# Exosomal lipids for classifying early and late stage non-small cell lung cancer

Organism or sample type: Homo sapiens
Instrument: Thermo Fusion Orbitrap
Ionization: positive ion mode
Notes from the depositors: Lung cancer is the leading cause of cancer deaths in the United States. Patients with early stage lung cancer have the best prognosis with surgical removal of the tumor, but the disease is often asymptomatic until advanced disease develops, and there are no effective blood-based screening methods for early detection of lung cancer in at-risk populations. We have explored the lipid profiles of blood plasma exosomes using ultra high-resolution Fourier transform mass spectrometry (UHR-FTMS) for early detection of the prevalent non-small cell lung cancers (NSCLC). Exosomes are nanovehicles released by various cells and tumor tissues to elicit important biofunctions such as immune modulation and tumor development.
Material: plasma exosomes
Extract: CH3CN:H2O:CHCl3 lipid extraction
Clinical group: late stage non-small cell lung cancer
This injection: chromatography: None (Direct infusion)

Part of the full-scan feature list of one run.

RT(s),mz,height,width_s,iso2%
200,878.729,4.9e4,145,-
200,638.572,4.7e4,151,-
205,332.292,8.2e4,226,-
205,412.434,5.1e4,86,-
205,650.432,4.9e4,156,-
211,361.327,5.5e5,232,-
211,447.117,2.5e5,156,-
211,388.128,1.7e5,162,-
211,902.817,1.2e5,140,-
216,566.889,6.9e4,183,-
216,1214.112,6.7e4,43,-
216,269.267,6.4e4,178,-
216,386.275,5.7e4,48,-
216,759.587,5.5e4,162,-
221,430.914,6.2e4,178,-
221,346.222,4.5e4,43,-
227,463.146,7.3e5,135,19
227,355.070,3.5e5,167,-
227,338.238,1.0e5,226,-
227,880.745,7.7e4,226,-
227,358.244,5.8e4,172,-
227,812.615,5.1e4,22,-
227,272.222,4.9e4,156,-
232,462.147,2.5e6,140,20
232,445.120,1.4e6,145,-
232,371.101,1.1e6,162,17
232,446.120,4.3e5,135,-
232,536.165,3.9e5,232,-
232,372.101,2.7e5,167,-
232,173.449,1.6e5,140,-
232,338.267,9.4e4,221,-
232,476.199,8.1e4,140,-
232,448.117,8.0e4,108,-
232,430.088,7.6e4,113,-
232,620.422,6.9e4,210,-
232,784.577,5.9e4,183,-
232,342.212,5.6e4,113,-
232,488.343,5.6e4,189,-
232,682.640,5.6e4,178,-
232,882.760,5.2e4,178,-
238,467.102,7.9e4,129,-
238,304.248,6.9e4,205,-
238,431.086,4.3e4,92,-
243,788.608,9.6e4,227,-
243,585.430,8.1e4,226,-
243,590.411,6.7e4,199,-
248,784.585,2.7e5,211,-
254,429.089,2.2e5,145,-
259,758.222,2.2e5,232,-
259,901.805,1.2e5,226,-
259,540.330,1.1e5,70,-
259,460.312,9.4e4,226,-
259,236.113,8.7e4,226,-
259,760.219,6.8e4,215,-
265,360.324,2.5e6,232,-
265,388.254,2.0e6,92,-
265,286.274,1.6e6,226,-
265,786.601,8.2e5,232,-
265,239.149,7.2e5,178,46
265,244.191,6.6e5,232,-
265,332.280,6.4e5,226,-
265,228.269,6.4e5,221,-
265,782.570,5.6e5,232,-
265,327.201,5.4e5,135,16
265,760.585,5.4e5,232,-
265,256.175,4.5e5,194,-
265,578.514,4.5e5,59,-
265,314.305,4.3e5,226,-
265,529.399,3.9e5,232,-
265,226.180,3.3e5,226,-
265,671.574,3.0e5,226,-
265,283.175,3.0e5,167,-
265,300.326,2.9e5,226,-
265,584.427,2.9e5,232,-
265,308.134,2.2e5,226,-
265,272.258,2.1e5,86,-
265,256.263,2.0e5,232,-
265,330.300,2.0e5,210,-
265,256.300,1.7e5,221,-
265,302.269,1.7e5,92,-
265,606.546,1.5e5,70,-
265,656.458,1.5e5,70,-
265,518.317,1.5e5,86,-
265,261.185,1.4e5,226,-
265,250.178,1.4e5,226,-
265,397.306,1.3e5,226,-
265,259.190,1.3e5,226,-
265,808.585,1.3e5,232,-
265,312.253,1.2e5,48,-
265,391.230,1.2e5,226,-
265,496.340,1.2e5,226,-
265,806.570,1.2e5,232,-
265,274.274,1.1e5,118,-
265,476.395,1.1e5,81,-
265,432.368,1.1e5,86,-
265,299.306,1.0e5,92,-
265,850.786,9.5e4,227,-
265,486.327,9.3e4,59,-
265,352.321,9.2e4,70,-
265,813.684,9.1e4,227,-
